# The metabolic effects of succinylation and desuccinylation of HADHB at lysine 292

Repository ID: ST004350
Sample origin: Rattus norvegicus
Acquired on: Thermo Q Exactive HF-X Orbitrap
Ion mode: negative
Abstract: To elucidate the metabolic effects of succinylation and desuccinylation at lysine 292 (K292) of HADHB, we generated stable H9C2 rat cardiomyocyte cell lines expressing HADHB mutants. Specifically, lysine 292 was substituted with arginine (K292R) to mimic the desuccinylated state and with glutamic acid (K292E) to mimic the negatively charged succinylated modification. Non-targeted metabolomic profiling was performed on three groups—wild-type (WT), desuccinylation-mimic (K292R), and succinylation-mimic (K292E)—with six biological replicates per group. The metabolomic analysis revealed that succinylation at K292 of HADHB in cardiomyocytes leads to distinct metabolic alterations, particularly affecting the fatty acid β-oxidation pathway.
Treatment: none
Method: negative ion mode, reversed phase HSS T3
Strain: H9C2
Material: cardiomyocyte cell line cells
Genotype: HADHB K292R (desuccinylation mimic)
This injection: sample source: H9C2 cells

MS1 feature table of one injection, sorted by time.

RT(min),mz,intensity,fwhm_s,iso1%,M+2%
0.76,399.7265,3.8e6,13,-,-
0.76,508.6248,3.8e6,6,-,-
0.76,718.5058,3.8e6,3,-,-
0.76,660.5489,3.7e6,14,-,-
0.76,814.3871,3.1e6,5,-,-
0.76,456.6537,3.1e6,11,-,-
0.76,836.4178,3.0e6,5,-,-
0.76,398.6951,3.0e6,5,-,-
0.76,800.4108,2.9e6,5,-,-
0.76,344.7780,2.9e6,11,-,-
0.76,472.6555,2.8e6,4,-,-
0.76,649.5258,2.7e6,4,-,-
0.76,238.0941,2.6e6,8,-,-
0.76,170.8541,2.4e6,13,-,-
0.76,357.8381,2.4e6,12,-,-
0.76,406.6834,2.2e6,3,-,-
0.76,410.9662,2.2e6,7,-,-
0.76,498.6757,2.2e6,6,-,-
0.76,776.4577,2.1e6,3,-,-
0.76,492.6544,2.0e6,7,-,-
0.78,556.5960,6.7e6,4,-,-
0.78,398.7286,5.7e6,7,-,-
0.78,156.8770,5.1e6,13,-,-
0.78,484.6646,5.1e6,13,-,-
0.78,514.6480,4.8e6,14,-,-
0.78,543.6253,4.8e6,14,-,-
0.78,808.3947,4.6e6,7,-,-
0.78,420.1089,4.6e6,4,-,-
0.78,616.5538,4.3e6,4,-,-
0.78,216.0361,4.2e6,6,-,-
0.78,390.7095,3.9e6,7,-,-
0.78,678.5125,3.9e6,4,-,-
0.78,112.8951,3.7e6,13,-,-
0.78,346.7738,3.3e6,13,-,-
0.78,457.6831,3.2e6,4,-,-
0.78,778.4591,3.2e6,11,-,-
0.78,493.6537,3.2e6,14,-,-
0.78,802.4079,2.9e6,4,-,-
0.78,94.9142,2.4e6,14,-,-
0.78,470.9235,2.3e6,7,-,-
0.78,412.9636,2.3e6,6,-,-
0.78,488.6637,2.1e6,10,-,-
0.78,483.6729,2.1e6,4,-,-
0.78,566.6254,2.0e6,10,-,-
0.78,93.1622,1.9e6,3,-,-
0.78,562.6357,1.8e6,12,-,-
0.78,94.6821,1.8e6,5,-,-
0.78,116.9276,1.8e6,4,-,-
0.78,92.6923,1.7e6,5,-,-
0.78,518.6466,1.7e6,12,-,-
0.79,94.9296,5.4e6,7,-,-
0.79,139.9836,5.3e6,3,-,-
0.79,504.6768,5.2e6,13,-,-
0.79,522.6384,3.6e6,14,-,-
0.79,402.7377,2.4e6,10,-,-
0.79,401.8585,2.0e6,15,-,-
0.79,632.5654,1.9e6,5,-,-
0.79,355.8416,1.4e6,10,-,-
0.79,156.9314,1.4e6,21,-,-
0.80,486.6640,5.7e6,14,-,-
0.80,328.0592,5.4e6,4,-,-
0.80,133.0129,4.8e6,4,-,-
0.80,191.0185,4.7e6,3,-,-
0.80,386.0155,4.3e6,3,-,-
0.80,229.0481,2.6e6,3,-,-
0.80,343.9005,2.0e6,5,-,-
0.80,356.7768,1.9e6,13,-,-
0.80,170.9013,1.8e6,7,-,-
0.81,582.6397,6.3e6,15,-,-
0.81,464.7217,6.2e6,11,-,-
0.81,92.9355,5.8e6,12,-,-
0.81,94.9308,5.4e6,13,-,-
0.81,448.7142,4.1e6,16,-,-
0.81,354.8005,4.0e6,11,-,-
0.81,366.7777,3.6e6,14,-,-
0.81,818.4566,3.0e6,13,-,-
0.81,299.8794,2.6e6,7,-,-
0.81,522.6833,2.6e6,14,-,-
0.81,816.4619,2.4e6,13,-,-
0.81,188.0451,2.4e6,4,-,-
0.81,283.9440,2.3e6,13,-,-
0.81,580.6431,2.3e6,12,-,-
0.81,279.0389,2.3e6,5,-,-
0.81,414.7829,2.1e6,9,-,-
0.81,102.9556,1.9e6,5,-,-
0.81,341.9032,1.8e6,16,-,-
0.81,566.6833,1.8e6,4,-,-
0.81,704.5396,1.7e6,6,-,-
0.82,406.7626,6.9e6,10,-,-
0.82,306.8219,5.3e6,11,-,-
0.82,550.7161,5.0e6,6,-,-
0.82,606.6849,4.3e6,10,-,-
0.82,482.6942,3.8e6,10,-,-
0.82,137.1301,3.0e6,4,-,-
0.82,540.6508,2.6e6,8,-,-
0.82,581.5906,2.3e6,13,-,-
0.82,422.7382,2.3e6,13,-,-
0.82,296.8869,2.1e6,8,-,-
0.82,178.9244,1.9e6,10,-,-
0.82,285.9417,1.7e6,8,-,-
0.82,664.6411,1.7e6,3,-,-
0.82,308.8009,1.6e6,7,-,-
0.82,238.8799,1.2e6,4,-,-
0.84,148.9788,6.7e6,6,-,-
0.84,432.8084,6.7e6,5,-,-
0.84,308.8181,6.6e6,11,-,-
0.84,410.7606,6.6e6,6,-,-
0.84,608.6798,5.2e6,6,-,-
0.84,296.8383,4.9e6,12,-,-
0.84,548.7237,4.8e6,7,-,-
0.84,318.8854,4.7e6,6,-,-
0.84,258.9135,4.3e6,4,-,-
0.84,310.8168,4.3e6,15,-,-
0.84,338.9366,4.2e6,4,-,-
0.84,280.9782,4.0e6,4,-,-
0.84,171.0269,3.9e6,4,-,-
0.84,430.8096,3.9e6,7,-,-
0.84,223.0190,3.6e6,3,-,-
0.84,642.5809,3.2e6,10,-,-
0.84,294.8896,2.9e6,8,-,-
0.84,364.7798,2.9e6,13,-,-
0.84,546.7273,2.8e6,4,-,-
0.84,434.8028,2.8e6,10,-,-
0.84,330.8660,2.7e6,4,-,-
0.84,424.7375,2.7e6,11,-,-
0.84,456.8500,2.5e6,4,-,-
0.84,368.7760,2.4e6,14,-,-
0.84,262.8993,2.3e6,5,-,-
0.84,630.7248,2.1e6,4,-,-
0.84,426.7375,2.1e6,5,-,-
0.84,454.8529,2.1e6,4,-,-
0.84,641.5498,1.9e6,9,-,-
0.84,512.8127,1.8e6,3,-,-
0.84,450.7117,1.7e6,13,-,-
0.84,332.8637,1.6e6,6,-,-
0.84,168.0457,1.6e6,4,-,-
0.84,250.8423,1.5e6,10,-,-
0.84,110.9842,1.4e6,5,-,-
0.84,320.8584,1.3e6,4,-,-
0.84,141.0091,1.2e6,4,-,-
0.85,492.7621,5.3e6,7,-,-
0.85,598.6086,4.2e6,5,-,-
0.85,488.7669,4.0e6,7,-,-
0.85,316.8712,3.4e6,5,-,-
0.85,318.8671,3.0e6,5,-,-
0.85,718.5058,2.7e6,7,-,-
0.85,480.6965,2.3e6,13,-,-
0.85,322.8556,2.1e6,5,-,-
0.85,571.6101,2.0e6,10,-,-
0.85,601.5910,1.9e6,7,-,-
0.85,579.5932,1.9e6,13,-,-
0.85,204.9407,1.8e6,5,-,-
0.85,376.8238,1.7e6,10,-,-
0.85,171.1017,1.4e6,4,-,-
0.85,318.9356,1.4e6,11,-,-
0.86,96.9865,4.7e6,11,-,-
0.86,820.4594,3.6e6,13,-,-
0.86,379.7403,3.3e6,7,-,-
0.86,238.9283,2.2e6,11,-,-
0.86,836.4308,2.1e6,9,-,-
0.86,575.5994,2.1e6,6,-,-
0.86,381.7373,1.6e6,8,-,-
0.86,500.6729,1.6e6,10,-,-
0.86,748.4822,1.4e6,7,-,-
0.86,496.6564,1.3e6,6,-,-
0.86,266.7902,1.2e6,6,-,-
0.87,542.6327,4.9e6,13,-,-
0.87,600.6030,4.2e6,13,-,-
0.87,644.5785,3.6e6,12,-,-
0.87,583.5908,2.5e6,5,-,-
0.87,238.8629,2.3e6,11,-,-
0.87,776.4577,2.2e6,4,-,-
0.87,610.5687,2.1e6,5,-,-
0.87,580.5981,2.0e6,4,-,-
0.87,444.7209,2.0e6,13,-,-
0.87,378.7428,2.0e6,7,-,-
0.87,669.5334,1.9e6,4,-,-
0.87,591.5721,1.9e6,5,-,-
0.87,429.7029,1.9e6,5,-,-
0.87,409.7158,1.8e6,10,-,-
0.87,370.7725,1.6e6,7,-,-
0.87,621.5500,1.5e6,4,-,-
0.87,218.1030,1.3e6,4,-,-
0.87,78.9607,1.2e6,6,-,-
0.87,252.8392,1.1e6,5,-,-
0.89,446.7159,4.1e6,11,-,-
0.89,117.0179,3.2e6,6,-,-
0.89,662.5491,2.9e6,11,-,-
0.89,603.5839,2.8e6,13,-,-
0.89,553.6123,2.7e6,4,-,-
0.89,678.5125,2.4e6,4,-,-
0.89,619.5503,1.9e6,6,-,-
0.89,310.7975,1.7e6,10,-,-
0.89,517.6400,1.6e6,4,-,-
0.89,560.6352,1.4e6,4,-,-
0.89,93.1623,9.9e5,5,-,-
0.90,602.5884,4.7e6,13,-,-
0.90,523.6338,4.1e6,14,-,-
0.90,702.5360,3.4e6,12,-,-
0.90,92.9216,3.3e6,5,-,-
0.90,456.6855,3.1e6,4,-,-
0.90,396.7314,2.6e6,7,-,-
0.90,609.5738,2.0e6,6,-,-
0.90,790.4287,1.9e6,4,-,-
0.90,380.7388,1.9e6,12,-,-
0.90,150.8794,1.8e6,5,-,-
0.90,469.6976,1.7e6,9,-,-
0.90,448.7601,1.4e6,4,-,-
0.90,210.8314,1.1e6,5,-,-
0.91,515.6454,4.2e6,14,-,-
0.91,604.5882,3.1e6,13,-,-
0.91,720.5052,2.5e6,13,-,-
0.91,483.6724,2.3e6,6,-,-
0.91,661.5433,2.0e6,3,-,-
0.91,510.6194,1.7e6,4,-,-
0.91,668.5302,1.7e6,6,-,-
0.92,94.9313,3.6e6,6,-,-
0.92,551.6115,3.1e6,13,-,-
0.92,545.6238,3.0e6,5,-,-
0.92,352.8477,1.6e6,10,-,-
0.92,89.0266,1.5e6,5,-,-
0.94,552.7185,1.6e6,3,-,-
0.94,459.8191,1.3e6,7,-,-
0.95,376.8469,4.2e6,3,-,-
0.95,550.7249,3.5e6,4,-,-
0.95,233.1537,1.1e6,15,-,-
0.96,176.0087,5.9e6,4,-,-
0.96,179.0547,5.4e6,3,-,-
0.96,398.8931,4.8e6,2,-,-
0.96,200.9722,4.8e6,2,-,-
0.96,258.9134,4.1e6,3,-,-
0.96,101.0232,3.9e6,12,-,-
0.96,117.9749,3.5e6,10,-,-
0.96,260.9766,3.2e6,4,-,-
0.96,113.0233,2.2e6,4,-,-
0.96,178.0058,2.1e6,4,-,-
0.96,205.0162,1.7e6,5,-,-
0.96,154.0613,1.0e6,13,-,-
0.97,203.0202,5.1e6,4,-,-
0.97,140.0107,4.9e6,11,-,-
0.97,104.0342,4.3e6,5,-,-
0.97,126.0022,2.5e6,6,-,-
0.97,103.0389,2.0e6,4,-,-
0.99,102.0551,6.6e6,4,-,-
0.99,168.0424,4.3e6,4,-,-
0.99,183.9620,3.4e6,5,-,-
0.99,239.9244,2.6e6,19,-,-
0.99,168.0273,2.5e6,4,-,-
0.99,277.0327,2.4e6,2,-,-
0.99,353.0087,2.4e6,8,-,-
0.99,297.8823,2.2e6,16,-,-
0.99,355.0048,2.1e6,4,-,-
0.99,181.0375,1.9e6,7,-,-
0.99,412.9632,1.8e6,8,-,-
0.99,410.9656,1.6e6,4,-,-
0.99,285.9423,1.6e6,4,-,-
0.99,220.0316,1.4e6,5,-,-
0.99,129.0374,1.4e6,5,-,-
0.99,241.9213,1.2e6,5,-,-
0.99,217.0479,1.2e6,5,-,-
1.00,386.7612,6.4e6,8,-,-
1.00,225.9852,6.4e6,5,-,-
1.00,256.0592,6.1e6,5,-,-
1.00,206.0012,4.3e6,4,-,-
1.00,136.9164,3.9e6,11,-,-
1.00,468.6991,3.5e6,8,-,-
1.00,350.7862,3.5e6,7,-,-
1.00,266.0037,2.7e6,4,-,-
1.00,448.7601,2.7e6,8,-,-
1.00,243.9654,2.5e6,5,-,-
1.00,166.0378,2.5e6,4,-,-
1.00,357.0502,2.3e6,3,-,-
1.00,415.0069,2.2e6,3,-,-
1.00,392.7541,2.1e6,8,-,-
1.00,258.0559,2.1e6,4,-,-
1.00,199.0186,2.0e6,10,-,-
1.00,227.9823,2.0e6,5,-,-
1.00,189.9882,1.8e6,4,-,-
1.00,458.6505,1.8e6,6,-,-
1.00,131.0338,1.5e6,9,-,-
1.00,532.6963,1.3e6,8,-,-
1.00,168.0345,9.7e5,3,-,-
1.01,390.7571,6.4e6,8,-,-
1.01,197.0216,5.7e6,11,-,-
1.01,250.8593,5.7e6,9,-,-
1.01,216.8805,3.8e6,9,-,-
1.01,170.9011,3.5e6,11,-,-
1.01,288.8161,3.4e6,11,-,-
1.01,450.7585,3.3e6,10,-,-
1.01,346.7738,3.3e6,10,-,-
1.01,404.7318,2.6e6,5,-,-
1.01,344.7782,2.6e6,8,-,-
1.01,408.7435,2.1e6,9,-,-
1.01,406.7315,1.7e6,8,-,-
1.01,412.7863,1.7e6,8,-,-
1.01,476.0708,1.3e6,5,-,-
1.01,406.7764,1.2e6,8,-,-
1.01,590.6541,9.6e5,3,-,-
1.01,462.6905,8.1e5,7,-,-
1.01,75.0077,7.8e5,5,-,-
1.02,248.8625,5.7e6,8,-,-
1.02,135.0292,5.2e6,6,-,-
1.02,172.8418,2.5e6,7,-,-
1.02,155.8644,2.1e6,9,-,-
1.02,224.8189,2.0e6,8,-,-
1.02,172.8983,1.6e6,8,-,-
1.02,348.7714,1.6e6,23,-,-
1.02,290.8129,1.3e6,5,-,-
1.02,566.6761,9.7e5,6,-,-
1.02,522.6448,9.0e5,6,-,-
1.04,96.9588,5.2e6,6,-,-
1.04,110.9843,4.5e6,14,-,-
1.04,286.8189,3.0e6,8,-,-
1.04,201.8009,2.9e6,8,-,-
1.04,334.7951,2.0e6,8,-,-
1.04,508.7172,1.7e6,8,-,-
1.04,510.7123,1.5e6,5,-,-
1.04,354.8275,1.4e6,8,-,-
1.04,530.6958,1.3e6,8,-,-
1.04,426.7141,1.2e6,6,-,-
1.04,154.8683,9.6e5,8,-,-
1.04,398.6948,7.1e5,5,-,-
1.05,368.7529,1.2e6,5,-,-
1.05,484.6695,1.1e6,5,-,-
1.05,508.6679,8.6e5,5,-,-
1.06,105.0180,2.0e6,8,-,-
1.06,228.8606,1.3e6,8,-,-
1.06,128.9768,1.2e6,8,-,-
1.07,193.8149,1.3e6,9,-,-
1.07,506.7214,1.1e6,6,-,-
1.09,195.0053,7.9e5,8,-,-
1.10,452.7566,1.6e6,8,-,-
1.10,394.7969,1.6e6,11,-,-
1.10,356.8237,9.5e5,8,-,-
1.10,310.8638,8.9e5,8,-,-
1.11,334.8413,6.8e6,11,-,-
1.11,390.8026,6.3e6,12,-,-
1.11,392.8004,5.5e6,11,-,-
1.11,276.8835,5.2e6,11,-,-
1.11,472.7402,1.9e6,9,-,-
1.11,256.8757,1.4e6,17,-,-
1.11,416.8270,1.4e6,3,-,-
1.11,474.7846,1.1e6,8,-,-
1.11,296.8685,6.9e5,7,-,-
1.12,434.8636,4.2e6,8,-,-
1.12,452.8030,4.2e6,4,-,-
1.12,259.0215,3.0e6,6,-,-
1.12,396.8428,2.4e6,10,-,-
1.12,454.8009,2.2e6,11,-,-
1.12,478.8261,1.9e6,10,-,-
1.12,232.9014,1.3e6,4,-,-
1.12,476.7817,1.2e6,3,-,-
1.14,281.0538,6.9e6,5,-,-
1.14,273.0379,6.0e6,5,-,-
1.14,246.0209,3.9e6,3,-,-
1.14,136.8909,3.7e6,5,-,-
1.14,184.0194,3.2e6,5,-,-
1.14,576.8027,3.1e6,4,-,-
1.14,135.8938,1.7e6,5,-,-
1.14,80.9621,1.6e6,16,-,-
1.15,545.9804,6.4e6,4,-,-
1.15,187.0006,6.2e6,4,-,-
1.15,338.9872,4.6e6,4,-,-
1.15,156.9899,4.0e6,69,-,-
1.15,448.0081,4.0e6,4,-,-
1.15,166.0171,3.9e6,4,-,-
1.15,341.0383,3.7e6,4,-,-
1.15,126.9972,3.3e6,4,-,-
1.15,174.0399,3.0e6,4,-,-
1.15,292.9219,2.8e6,4,-,-
1.15,483.9814,2.7e6,11,-,-
1.15,254.0786,2.6e6,6,-,-
1.15,110.9747,2.5e6,5,-,-
1.15,628.0550,2.3e6,12,-,-
1.15,412.8813,2.0e6,8,-,-
1.15,185.0214,1.7e6,12,-,-
1.15,308.0991,1.7e6,15,-,-
1.15,106.5044,1.6e6,4,-,-
1.15,82.9531,1.2e6,6,-,-
1.16,111.0188,6.8e6,4,-,-
1.16,151.0248,6.7e6,4,-,-
1.16,362.0506,6.4e6,4,-,-
1.16,114.0264,6.2e6,4,-,-
1.16,698.0793,5.2e6,3,-,-
1.16,114.9320,5.1e6,6,-,-
1.16,466.0139,5.0e6,3,-,-
1.16,184.9852,4.7e6,5,-,-
1.16,167.0206,4.7e6,3,-,-
1.16,147.0290,4.5e6,4,-,-
1.16,257.0431,4.5e6,3,-,-
1.16,164.0112,4.3e6,5,-,-
1.16,111.0074,4.0e6,4,-,-
1.16,216.9183,3.5e6,10,-,-
1.16,155.0454,3.3e6,5,-,-
1.16,218.0390,3.3e6,3,-,-
1.16,720.0590,3.2e6,4,-,-
1.16,76.5181,3.1e6,3,-,-
1.16,146.0268,2.9e6,4,-,-
1.16,154.9177,2.7e6,10,-,-
1.16,166.0504,2.7e6,4,-,-
